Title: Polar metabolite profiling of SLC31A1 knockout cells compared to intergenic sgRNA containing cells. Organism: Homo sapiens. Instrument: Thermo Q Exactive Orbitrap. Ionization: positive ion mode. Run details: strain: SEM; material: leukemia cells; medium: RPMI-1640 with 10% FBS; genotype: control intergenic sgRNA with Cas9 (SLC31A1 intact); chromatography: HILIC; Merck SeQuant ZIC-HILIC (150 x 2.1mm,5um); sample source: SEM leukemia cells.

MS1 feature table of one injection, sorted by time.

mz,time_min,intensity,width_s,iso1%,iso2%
172.080,5.81,9.1e5,31,-,-
184.080,5.81,2.4e5,46,-,-
289.091,5.81,2.2e5,18,-,-
318.118,5.83,6.7e5,26,-,-
235.075,5.83,4.3e5,13,-,-
233.085,5.83,4.0e5,14,-,-
254.066,5.85,6.8e5,15,-,-
185.044,5.85,5.9e5,62,-,-
228.123,5.85,2.5e5,45,-,-
203.055,5.87,1.5e6,60,-,-
150.055,5.87,8.0e5,16,-,-
236.076,5.87,3.9e5,22,-,-
103.050,5.87,3.5e5,13,-,-
274.139,5.87,2.4e5,62,-,-
133.050,5.87,2.3e5,14,-,-
142.086,5.89,3.2e5,36,-,-
130.086,5.89,3.1e5,17,-,-
150.076,5.91,9.4e5,28,-,-
350.124,5.91,5.5e5,16,-,-
193.133,5.91,3.5e5,69,-,-
326.125,5.91,2.9e5,11,-,-
186.087,5.91,2.4e5,14,-,-
168.090,5.93,3.0e5,10,-,-
118.080,5.93,2.2e5,17,-,-
383.217,5.94,3.4e5,68,-,-
118.082,5.96,4.9e5,5,-,-
134.118,5.96,3.9e5,28,-,-
180.145,5.96,3.6e5,15,-,-
139.113,5.96,2.2e5,15,-,-
814.932,5.98,1.8e6,141,-,-
132.107,5.98,3.3e5,15,-,-
132.096,5.98,3.2e5,10,-,-
372.128,6.00,2.4e5,29,-,-
138.116,6.02,1.1e6,15,-,-
130.159,6.02,6.3e5,53,-,-
226.071,6.02,5.0e5,52,-,-
118.092,6.02,4.2e5,13,-,-
173.128,6.02,4.0e5,16,-,-
247.092,6.02,3.2e5,23,-,-
761.585,6.02,2.6e5,45,-,-
74.087,6.02,2.4e5,17,-,-
220.081,6.04,1.2e6,32,-,-
119.083,6.04,4.6e5,10,-,-
91.107,6.04,3.6e5,14,-,-
133.099,6.04,2.5e5,10,-,-
370.233,6.04,2.4e5,17,-,-
434.934,6.06,6.4e5,60,18,-
788.613,6.06,4.1e5,86,-,-
313.175,6.06,3.8e5,49,-,-
192.094,6.06,2.9e5,8,-,-
172.108,6.08,7.7e5,23,-,-
199.071,6.08,6.8e5,24,-,-
195.076,6.08,6.2e5,28,-,-
154.050,6.10,1.6e6,15,-,-
138.076,6.10,1.5e6,6,-,-
234.077,6.10,1.4e6,66,-,-
118.082,6.10,9.0e5,13,-,-
630.048,6.10,4.8e5,52,-,-
118.051,6.10,3.5e5,10,-,-
199.180,6.10,2.6e5,51,-,-
120.060,6.10,2.3e5,22,-,-
172.060,6.12,1.2e6,20,-,-
816.929,6.12,4.1e5,69,-,-
253.081,6.14,2.8e5,18,-,-
221.092,6.14,2.3e5,56,-,-
116.071,6.16,8.1e5,20,-,-
212.085,6.16,2.3e5,13,-,-
185.165,6.16,2.3e5,29,-,-
208.154,6.17,2.2e5,28,-,-
516.037,6.19,6.4e5,22,18,-
232.118,6.19,2.2e5,17,-,-
233.065,6.21,6.8e5,100,-,-
102.050,6.21,3.3e5,22,-,-
228.098,6.21,2.9e5,17,-,-
173.056,6.23,1.3e6,15,-,-
404.118,6.23,6.9e5,31,-,-
278.104,6.23,5.2e5,16,-,-
133.072,6.23,2.9e5,18,-,-
119.081,6.25,1.9e6,8,-,-
317.134,6.25,1.8e6,18,18,14
251.102,6.25,1.6e6,18,-,-
281.113,6.25,9.9e5,17,23,-
154.074,6.25,5.0e5,22,-,-
218.113,6.25,3.9e5,49,-,-
198.043,6.25,3.2e5,31,-,-
325.119,6.25,2.9e5,16,-,-
158.092,6.27,8.2e5,49,-,-
124.063,6.27,8.2e5,49,-,-
292.113,6.27,5.3e5,10,-,-
120.061,6.27,5.0e5,13,-,-
332.097,6.27,5.0e5,25,-,-
253.118,6.27,3.3e5,16,-,-
260.093,6.27,2.8e5,13,-,-
284.076,6.29,1.4e6,18,14,-
263.102,6.29,1.4e6,17,-,-
216.134,6.31,1.5e6,16,-,-
156.029,6.31,5.3e5,45,-,-
159.083,6.31,2.9e5,9,-,-
198.104,6.31,2.9e5,14,-,-
159.069,6.31,2.5e5,6,-,-
118.065,6.31,2.4e5,24,-,-
205.097,6.33,1.9e6,16,-,-
123.055,6.33,1.1e6,14,-,-
166.107,6.33,9.6e5,13,-,-
137.045,6.33,4.5e5,17,-,-
250.051,6.33,3.3e5,54,-,-
146.060,6.33,2.4e5,16,-,-
155.069,6.35,9.6e5,16,-,-
104.053,6.35,6.6e5,18,-,-
278.123,6.35,5.6e5,26,-,-
203.178,6.35,5.3e5,20,-,-
182.092,6.35,3.0e5,15,-,-
212.104,6.35,3.0e5,13,-,-
155.075,6.35,2.4e5,11,-,-
107.065,6.35,2.3e5,17,-,-
361.141,6.35,2.2e5,11,-,-
249.108,6.37,1.3e6,23,17,-
836.912,6.37,6.5e5,39,-,-
122.070,6.37,5.8e5,39,-,-
166.097,6.37,2.2e5,67,-,-
247.109,6.39,5.3e5,25,-,-
140.044,6.39,4.2e5,16,-,-
281.079,6.39,2.7e5,17,-,-
224.076,6.39,2.2e5,17,-,-
204.100,6.40,1.2e6,11,-,-
307.076,6.40,9.2e5,13,-,-
158.068,6.40,9.0e5,17,-,-
229.099,6.40,7.8e5,16,-,-
120.069,6.40,6.3e5,39,-,-
339.116,6.40,4.2e5,18,-,-
121.076,6.40,4.1e5,20,-,-
293.134,6.40,4.1e5,28,-,-
211.088,6.40,3.7e5,7,-,-
120.101,6.40,3.0e5,26,-,-
120.071,6.40,2.8e5,32,-,-
137.071,6.42,1.4e6,8,-,-
139.087,6.42,4.3e5,18,-,-
852.885,6.42,3.5e5,13,-,-
306.080,6.42,2.7e5,11,-,-
837.914,6.42,2.4e5,44,-,-
203.095,6.44,1.1e6,15,-,-
172.072,6.44,7.9e5,13,-,-
237.087,6.44,6.9e5,17,23,-
120.061,6.44,6.6e5,21,-,-
120.062,6.44,6.2e5,9,-,-
203.181,6.44,4.8e5,11,-,-
102.052,6.46,1.2e6,20,-,-
220.129,6.46,3.2e5,18,-,-
203.119,6.46,2.6e5,15,-,-
330.146,6.46,2.2e5,10,-,-
349.140,6.48,5.8e5,18,33,-
101.071,6.48,4.3e5,68,-,-
107.060,6.48,3.2e5,22,-,-
167.081,6.50,2.0e6,56,11,-
74.060,6.50,1.5e6,32,-,-
218.175,6.50,5.6e5,15,-,-
331.153,6.50,5.2e5,33,-,-
214.099,6.50,4.0e5,47,-,-
222.106,6.50,3.1e5,16,-,-
202.095,6.50,3.1e5,33,-,-
237.196,6.50,2.3e5,66,-,-
358.197,6.52,6.5e5,32,-,-
248.093,6.52,3.0e5,13,-,-
190.180,6.52,2.5e5,14,-,-
260.113,6.54,2.2e6,23,-,-
102.052,6.54,1.0e6,17,-,-
102.082,6.54,6.5e5,23,-,-
302.134,6.54,2.8e5,37,-,-
91.058,6.54,2.4e5,22,-,-
207.124,6.54,2.2e5,43,-,-
216.098,6.56,7.0e5,14,-,-
326.070,6.56,6.6e5,17,-,-
240.097,6.56,5.8e5,9,-,-
440.942,6.56,4.5e5,31,-,-
120.100,6.56,3.6e5,39,-,-
121.063,6.56,3.5e5,45,-,-
180.032,6.56,2.5e5,38,-,-
175.108,6.58,7.7e5,62,-,-
102.028,6.58,5.8e5,10,-,-
141.059,6.60,1.2e6,8,-,-
159.069,6.60,1.1e6,9,-,-
141.110,6.60,6.2e5,13,-,-
237.053,6.60,4.1e5,10,-,-
120.085,6.60,3.5e5,37,-,-
136.087,6.60,3.4e5,11,-,-
261.116,6.60,3.0e5,13,-,-
223.095,6.60,2.9e5,21,-,-
260.053,6.60,2.5e5,21,-,-
170.096,6.60,2.5e5,46,-,-
95.060,6.62,1.9e6,10,8,-
113.071,6.62,7.4e5,61,-,-
94.052,6.62,4.3e5,13,-,-
160.074,6.63,1.1e6,14,-,-
178.123,6.63,5.9e5,34,-,-
263.050,6.63,3.5e5,11,-,-
370.163,6.63,2.9e5,9,-,-
185.073,6.63,2.8e5,10,-,-
142.063,6.65,1.4e6,13,-,-
239.102,6.65,8.2e5,36,15,-
236.113,6.65,7.7e5,48,-,-
159.070,6.67,1.0e6,10,-,-
282.097,6.67,4.7e5,31,-,-
164.082,6.67,4.1e5,13,-,-
142.072,6.67,3.0e5,25,-,-
170.118,6.67,2.3e5,17,-,-
159.082,6.69,7.1e5,14,-,-
159.130,6.69,4.5e5,10,-,-
88.112,6.69,3.5e5,10,-,-
90.091,6.69,3.4e5,16,-,-
212.106,6.69,3.2e5,18,-,-
285.071,6.69,2.7e5,18,-,-
321.129,6.69,2.2e5,41,-,-
235.129,6.71,3.0e5,17,-,-
295.057,6.71,2.7e5,30,-,-
502.275,6.71,2.4e5,36,-,-
102.059,6.73,8.4e5,18,-,-
305.134,6.73,7.6e5,52,-,-
263.123,6.73,7.5e5,22,-,-
166.107,6.75,5.4e5,14,-,-
347.144,6.77,5.1e5,26,-,-
212.084,6.77,3.1e5,26,-,-
308.133,6.77,2.6e5,14,-,-
279.118,6.79,2.5e5,41,-,-
131.107,6.79,2.2e5,95,-,-
134.081,6.81,9.3e5,23,-,-
145.072,6.81,3.4e5,8,-,-
133.072,6.81,2.3e5,10,-,-
131.081,6.83,1.3e6,62,-,-
351.139,6.83,5.4e5,17,-,-
102.052,6.83,5.3e5,7,-,-
135.102,6.83,3.0e5,51,-,-
306.108,6.83,2.8e5,20,-,-
219.097,6.85,2.2e6,10,-,-
227.086,6.85,6.3e5,10,-,-
165.051,6.85,5.7e5,26,-,-
286.139,6.85,5.4e5,8,-,-
263.077,6.85,4.7e5,16,-,-
211.108,6.85,2.6e5,13,-,-
213.123,6.85,2.4e5,30,-,-
248.113,6.86,1.8e6,25,-,-
244.092,6.86,4.4e5,17,-,-
204.044,6.86,3.1e5,14,-,-
198.087,6.86,2.4e5,9,-,-
436.142,6.88,8.6e5,9,-,-
164.092,6.88,8.3e5,14,-,-
181.028,6.88,3.6e5,21,-,-
262.128,6.90,2.2e6,10,13,-
273.071,6.90,4.2e5,8,-,-
289.055,6.90,3.4e5,24,-,-
345.128,6.90,3.4e5,18,-,-
235.071,6.90,2.9e5,14,-,-
231.061,6.90,2.6e5,5,-,-
202.107,6.90,2.4e5,9,-,-
271.092,6.92,1.7e6,12,-,-
257.113,6.92,1.4e6,32,-,-
267.097,6.92,1.2e6,15,30,-
218.102,6.92,9.3e5,29,-,-
255.097,6.92,9.3e5,26,-,-
286.103,6.92,9.0e5,16,-,-
245.113,6.92,7.9e5,22,-,-
355.113,6.92,7.7e5,10,-,-
242.113,6.92,6.5e5,10,-,-
352.123,6.92,6.3e5,10,-,-
177.066,6.92,6.0e5,12,-,-
209.092,6.92,5.7e5,17,-,-
287.123,6.92,5.6e5,40,-,-
303.118,6.92,5.6e5,37,-,-
281.076,6.92,5.5e5,13,-,-
288.119,6.92,4.8e5,11,-,-
327.118,6.92,4.7e5,15,-,-
165.066,6.92,4.7e5,32,-,-
295.092,6.92,4.4e5,15,-,-
262.111,6.92,4.4e5,29,-,-
357.129,6.92,4.3e5,14,-,-
200.103,6.92,4.1e5,24,-,-
208.081,6.92,3.6e5,31,-,-
358.113,6.92,3.6e5,29,-,-
242.102,6.92,3.4e5,16,-,-
230.113,6.92,2.8e5,36,-,-
388.987,6.92,2.7e5,5,-,-
284.112,6.92,2.5e5,6,-,-
134.060,6.92,2.3e5,6,-,-
302.123,6.92,2.3e5,11,-,-
287.075,6.92,2.2e5,33,-,-
272.112,6.92,2.2e5,13,-,-
258.097,6.94,2.2e6,10,11,13
203.139,6.94,1.5e6,13,-,-
158.081,6.94,1.1e6,15,-,-
153.066,6.94,9.8e5,14,-,-
210.076,6.94,9.6e5,11,-,-
273.108,6.94,8.7e5,35,-,-
270.097,6.94,8.1e5,32,-,-
364.123,6.94,8.0e5,13,-,-
257.076,6.94,7.3e5,11,-,-
168.011,6.94,7.1e5,8,-,-
315.118,6.94,6.3e5,30,-,-
297.107,6.94,5.9e5,22,-,-
158.154,6.94,5.7e5,26,-,-
297.059,6.94,5.6e5,9,-,-
135.055,6.94,5.5e5,9,-,-
283.092,6.94,5.2e5,26,-,-
348.994,6.94,5.1e5,8,-,-
193.061,6.94,4.8e5,14,-,-
354.081,6.94,4.5e5,11,-,-
208.060,6.94,4.2e5,14,-,-
356.097,6.94,4.0e5,13,-,-
252.086,6.94,3.9e5,13,-,-
380.118,6.94,3.6e5,9,-,-
229.118,6.94,3.6e5,26,-,-
245.065,6.94,3.6e5,13,-,-
179.044,6.94,3.5e5,11,-,-
257.065,6.94,3.5e5,13,-,-
329.005,6.94,3.3e5,62,-,-
360.092,6.94,3.0e5,22,-,-
240.050,6.94,2.9e5,21,-,-
175.079,6.94,2.8e5,23,-,-
337.102,6.94,2.6e5,9,-,-
120.044,6.94,2.6e5,7,-,-
142.086,6.94,2.4e5,25,-,-
309.108,6.94,2.3e5,11,-,-
168.069,6.94,2.3e5,57,-,-
122.060,6.94,2.2e5,7,-,-
144.065,6.96,2.2e6,16,-,-
259.092,6.96,2.1e6,11,13,-
274.092,6.96,1.7e6,28,16,-
172.060,6.96,1.5e6,39,-,-
188.092,6.96,1.4e6,10,-,-
212.055,6.96,1.4e6,11,-,-
211.071,6.96,1.2e6,11,-,-
275.076,6.96,1.1e6,9,-,-
108.044,6.96,1.0e6,8,-,-
315.070,6.96,9.7e5,9,-,-
272.076,6.96,9.0e5,29,-,-
217.070,6.96,8.1e5,9,-,-
169.061,6.96,8.1e5,11,-,-
311.087,6.96,8.0e5,10,-,-
172.024,6.96,7.7e5,10,-,-
214.082,6.96,7.2e5,8,-,-
268.081,6.96,7.2e5,13,-,-
113.034,6.96,7.0e5,8,-,-
258.108,6.96,6.9e5,11,-,-
385.123,6.96,6.8e5,13,-,-
266.086,6.96,6.3e5,10,-,-
394.134,6.96,6.2e5,18,-,-
332.097,6.96,6.1e5,26,-,-
254.066,6.96,6.1e5,21,-,-
148.097,6.96,5.9e5,13,-,-
300.107,6.96,5.7e5,26,-,-
301.102,6.96,5.2e5,25,-,-
197.044,6.96,5.0e5,9,-,-
346.113,6.96,4.7e5,26,-,-
270.060,6.96,4.7e5,14,-,-
310.092,6.96,4.4e5,10,-,-
212.067,6.96,4.0e5,6,-,-
392.118,6.96,4.0e5,11,-,-
337.052,6.96,3.9e5,8,-,-
265.093,6.96,3.8e5,8,-,-
265.081,6.96,3.8e5,13,-,-
157.067,6.96,3.7e5,13,-,-
325.102,6.96,3.6e5,22,-,-
348.092,6.96,3.3e5,16,-,-
290.123,6.96,3.3e5,94,-,-
382.133,6.96,2.9e5,29,-,-
182.081,6.96,2.9e5,21,-,-
329.097,6.96,2.9e5,17,-,-
340.102,6.96,2.8e5,26,-,-
209.044,6.96,2.7e5,6,-,-
342.081,6.96,2.7e5,25,-,-
280.081,6.96,2.6e5,14,-,-
207.076,6.96,2.5e5,36,-,-
210.040,6.96,2.5e5,17,-,-
345.080,6.96,2.3e5,21,-,-
168.065,6.98,2.0e6,16,-,-
367.005,6.98,1.8e6,9,16,-
166.050,6.98,1.7e6,10,-,-
242.066,6.98,1.7e6,10,13,-
128.071,6.98,1.6e6,15,-,-
146.081,6.98,1.4e6,21,-,-
166.061,6.98,1.3e6,9,-,-
304.102,6.98,1.3e6,28,-,-
290.087,6.98,1.2e6,10,-,-
225.087,6.98,1.2e6,11,-,-
240.086,6.98,9.7e5,15,-,-
223.071,6.98,9.1e5,13,-,-
289.103,6.98,8.7e5,24,-,-
140.071,6.98,8.6e5,13,-,-
313.103,6.98,7.8e5,20,-,-
298.091,6.98,7.7e5,20,-,-
376.123,6.98,7.6e5,23,-,-
284.076,6.98,7.2e5,24,-,-
238.071,6.98,7.1e5,20,-,-
314.086,6.98,6.9e5,26,-,-
157.054,6.98,6.8e5,6,-,-
253.082,6.98,6.6e5,11,-,-
182.045,6.98,6.4e5,13,-,-
138.019,6.98,6.3e5,9,-,-
336.128,6.98,6.2e5,29,-,-
130.086,6.98,6.2e5,14,-,-
224.055,6.98,5.9e5,14,-,-
110.060,6.98,5.6e5,11,-,-
